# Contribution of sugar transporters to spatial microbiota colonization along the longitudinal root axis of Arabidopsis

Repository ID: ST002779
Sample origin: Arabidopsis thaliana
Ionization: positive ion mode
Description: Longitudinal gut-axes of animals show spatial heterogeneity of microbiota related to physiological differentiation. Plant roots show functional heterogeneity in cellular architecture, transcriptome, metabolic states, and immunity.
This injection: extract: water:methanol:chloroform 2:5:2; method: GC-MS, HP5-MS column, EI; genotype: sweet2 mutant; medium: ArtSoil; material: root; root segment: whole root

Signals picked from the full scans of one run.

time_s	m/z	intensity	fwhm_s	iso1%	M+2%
1420	205.1	5.2e3	3	-	-
1420	189.0	3.7e3	3	-	-
1420	306.1	3.0e3	2	-	-
1420	157.0	2.9e3	3	-	-
1420	257.1	2.6e3	3	-	-
1420	155.0	2.0e3	3	-	-
1420	230.0	1.9e3	3	-	-
1420	246.1	1.8e3	2	-	-
1421	232.1	1.2e4	2	26	13
1421	129.0	1.0e4	3	-	-
1421	169.0	9.9e3	2	19	12
1421	243.1	8.1e3	2	-	-
1421	320.1	4.7e3	2	-	-
1421	262.1	3.9e3	2	-	-
1421	203.0	2.7e3	3	-	-
1421	143.0	2.7e3	3	-	-
1421	304.1	2.1e3	3	-	-
1421	104.0	1.8e3	3	-	-
1421	460.1	1.7e3	2	-	-
1421	241.0	1.6e3	3	-	-
1421	261.1	1.6e3	2	-	-
1421	218.1	1.1e4	3	-	-
1421	219.1	5.4e3	3	-	-
1421	305.1	4.9e3	2	-	-
1421	319.1	3.8e3	2	-	-
1421	231.0	3.1e3	2	-	-
1421	245.1	3.0e3	2	-	-
1421	244.1	2.8e3	2	-	-
1421	334.1	2.4e3	2	-	-
1421	346.0	2.4e3	16	-	-
1421	260.1	1.7e3	2	-	-
1421	158.0	1.6e3	3	-	-
1421	204.1	5.6e3	4	-	-
1422	401.0	1.5e3	3	-	-
1422	295.1	4.1e3	2	34	-
1422	221.1	1.2e4	3	24	19
1422	355.1	1.0e4	3	38	27
1422	429.1	7.7e3	3	43	-
1422	504.1	1.7e3	3	-	-
1422	415.0	1.6e3	5	-	-
1422	503.1	2.6e3	3	-	-
1422	369.1	2.2e3	2	-	-
1422	431.1	2.5e3	3	-	-
1435	482.4	1.5e3	2	-	-
1435	136.1	6.1e3	2	-	-
1435	118.1	5.5e3	2	-	-
1435	82.1	4.0e3	3	-	-
1435	141.1	3.6e3	3	-	-
1435	80.1	3.2e3	3	-	-
1435	211.1	2.7e3	2	-	-
1435	89.0	2.7e3	3	-	-
1435	202.1	2.6e3	2	-	-
1435	369.3	1.8e3	2	-	-
1435	313.1	1.7e3	4	-	-
1435	271.1	1.6e3	3	-	-
1435	155.1	1.2e4	2	-	-
1435	67.0	1.1e4	2	-	-
1435	201.1	9.6e3	2	-	-
1435	303.3	8.9e3	2	29	13
1435	171.1	8.9e3	2	-	-
1435	132.1	8.6e3	2	-	-
1435	106.1	8.5e3	2	-	-
1435	108.1	8.4e3	2	-	-
1435	247.2	8.2e3	2	27	-
1435	162.1	8.0e3	3	-	-
1435	158.1	7.9e3	2	-	-
1435	125.1	7.8e3	2	-	-
1435	229.2	7.6e3	2	26	-
1435	197.1	6.3e3	2	-	-
1435	287.3	5.7e3	2	-	-
1435	94.0	5.6e3	2	-	-
1435	228.2	5.5e3	2	-	-
1435	231.1	5.4e3	2	-	-
1435	205.1	5.1e3	2	-	-
1435	156.0	4.6e3	3	-	-
1435	92.1	4.5e3	2	-	-
1435	235.2	4.5e3	2	-	-
1435	219.1	4.5e3	3	-	-
1435	395.4	4.2e3	2	-	-
1435	234.2	4.0e3	2	-	-
1435	139.1	4.0e3	2	-	-
1435	101.0	3.7e3	3	-	-
1435	342.1	3.2e3	4	-	-
1435	186.1	3.1e3	2	-	-
1435	243.1	2.8e3	3	-	-
1435	167.0	2.5e3	3	-	-
1435	138.1	2.1e3	2	-	-
1435	246.2	2.1e3	2	-	-
1435	222.1	1.6e3	3	-	-
1435	291.1	1.5e3	2	-	-
1435	146.1	1.3e4	2	-	-
1435	177.1	1.3e4	3	-	-
1435	83.1	1.3e4	2	-	-
1435	189.1	1.2e4	2	22	-
1435	157.1	1.2e4	2	-	-
1435	117.0	1.1e4	3	-	-
1435	355.3	1.1e4	2	-	-
1435	329.2	1.0e4	2	35	-
1435	199.1	9.4e3	2	-	-
1435	137.1	9.3e3	2	-	-
1435	144.1	8.0e3	2	-	-
1435	185.1	8.0e3	2	-	-
1435	122.1	7.7e3	2	-	-
1435	259.2	7.6e3	2	28	-
1435	261.2	7.5e3	2	24	14
1435	354.3	7.5e3	2	-	-
1435	99.1	7.0e3	2	-	-
1435	174.1	6.9e3	2	-	-
1435	245.2	6.9e3	2	-	-
1435	187.1	6.8e3	2	-	-
1435	273.2	6.1e3	2	-	-
1435	221.1	5.7e3	3	-	-
1435	169.1	5.5e3	3	-	-
1435	110.1	5.5e3	2	-	-
1435	274.2	5.5e3	2	-	-
1435	302.2	5.5e3	2	-	-
1435	227.1	5.4e3	2	-	-
1435	200.1	4.5e3	2	-	-
1435	181.0	4.4e3	2	-	-
1435	204.1	4.4e3	4	-	-
1435	288.3	4.2e3	2	-	-
1435	196.1	4.1e3	2	-	-
1435	183.1	3.7e3	3	-	-
1435	367.3	3.4e3	2	-	-
1435	178.1	3.4e3	2	-	-
1435	176.1	3.4e3	2	-	-
1435	182.1	3.3e3	2	-	-
1435	301.2	3.0e3	2	-	-
1435	72.1	2.8e3	3	-	-
1435	353.3	2.8e3	2	-	-
1435	315.1	2.7e3	3	-	-
1435	239.1	2.5e3	3	-	-
1435	188.1	2.5e3	2	-	-
1435	345.2	2.5e3	2	-	-
1435	198.1	2.0e3	3	-	-
1435	154.0	1.9e3	4	-	-
1435	152.0	1.7e3	2	-	-
1435	166.0	1.7e3	4	-	-
1435	212.1	1.6e3	2	-	-
1436	215.2	1.3e4	2	25	-
1436	134.1	9.0e3	2	-	-
1436	214.2	7.3e3	2	-	-
1436	283.1	6.3e3	4	29	25
1436	115.0	5.8e3	3	-	-
1436	368.3	5.7e3	2	-	-
1436	179.1	5.4e3	3	-	-
1436	241.1	5.2e3	2	-	-
1436	172.1	4.3e3	2	-	-
1436	233.2	4.2e3	2	-	-
1436	195.1	4.2e3	3	-	-
1436	128.1	3.8e3	2	-	-
1436	484.4	3.4e3	2	-	-
1436	142.0	2.9e3	3	-	-
1436	104.0	2.8e3	2	-	-
1436	168.0	2.7e3	2	-	-
1436	153.1	2.7e3	2	-	-
1436	84.1	2.6e3	3	-	-
1436	339.2	2.5e3	2	-	-
1436	289.2	2.4e3	2	-	-
1436	485.4	2.2e3	3	-	-
1436	180.0	2.1e3	3	-	-
1436	61.0	2.1e3	4	-	-
1436	232.1	2.0e3	4	-	-
1436	68.0	1.9e3	3	-	-
1436	242.1	1.7e3	3	-	-
1436	170.0	1.7e3	3	-	-
1436	116.0	3.5e3	3	-	-
1436	328.1	2.6e3	3	-	-
1436	98.0	2.3e3	3	-	-
1436	250.1	2.0e3	3	-	-
1436	251.0	1.9e3	5	-	-
1436	184.0	1.7e3	3	-	-
1436	194.0	2.3e3	3	-	-
1436	297.1	1.7e3	4	-	-
1436	344.1	1.6e3	4	-	-
1450	97.0	2.5e3	7	-	-
1462	221.0	5.3e3	10	-	-
1462	295.0	1.7e3	8	-	-
1480	165.1	1.9e3	2	-	-
1480	221.1	7.9e3	3	-	-
1480	355.1	7.8e3	4	36	26
1480	271.1	3.6e3	3	-	-
1480	129.0	5.2e3	4	-	-
1480	295.0	2.8e3	3	29	-
1480	431.1	1.8e3	4	34	-
1480	503.1	1.8e3	3	-	-
1480	223.0	1.6e3	5	-	-
1481	437.2	5.3e3	3	-	-
1481	169.0	4.2e3	3	-	-
1481	429.1	5.2e3	4	44	-
1481	205.0	3.5e3	4	-	-
1481	222.0	2.4e3	3	-	-
1481	319.1	1.9e3	3	-	-
1481	204.1	1.0e4	3	-	-
1481	218.1	5.9e3	4	-	-
1481	243.1	2.9e3	3	-	-
1481	257.0	1.8e3	5	-	-
1481	451.2	3.6e3	3	42	27
1481	157.0	1.9e3	4	-	-
1481	438.2	1.9e3	3	-	-
1496	67.0	2.3e3	36	-	-
1497	203.0	1.6e3	3	-	-
1497	236.1	5.3e3	2	-	-
1497	219.1	4.8e3	3	-	-
1497	238.1	3.0e3	3	-	-
1497	97.0	2.9e3	95	-	-
1497	237.0	2.0e3	3	-	-
1497	179.0	4.8e3	3	-	-
1497	488.4	3.2e3	3	-	-
1498	83.0	2.4e3	13	-	-
1517	156.0	2.0e3	62	-	-
1525	429.1	1.8e3	33	-	-
1527	313.1	1.6e3	13	-	-
1527	145.0	2.2e3	8	-	-
1528	129.0	7.3e3	8	-	-
1529	385.3	2.1e3	6	40	-
1529	146.0	1.5e3	2	-	-
1536	156.0	1.7e3	9	-	-
1536	89.0	1.6e3	20	-	-
1544	156.0	1.6e3	19	-	-
1545	206.1	1.5e3	2	-	-
1550	357.0	1.6e3	5	-	-
1550	431.0	1.5e3	4	-	-
1550	222.0	1.7e3	3	-	-
1550	223.0	1.5e3	5	-	-
1550	429.1	4.0e3	4	46	-
1550	221.0	6.2e3	4	-	-
1551	355.1	5.9e3	5	-	-
1551	356.0	2.4e3	5	-	-
1551	295.0	2.2e3	4	-	-
1551	503.1	1.5e3	4	50	-
1553	97.0	2.8e3	13	-	-
1555	316.2	6.6e3	3	-	-
1557	175.1	3.5e3	5	-	-
1563	156.0	1.8e3	8	-	-
1567	97.0	2.5e3	17	-	-
1593	219.0	2.4e3	5	-	-
1593	576.4	1.7e3	3	54	-
1601	183.1	2.1e3	3	-	-
1608	327.9	1.6e3	51	-	-
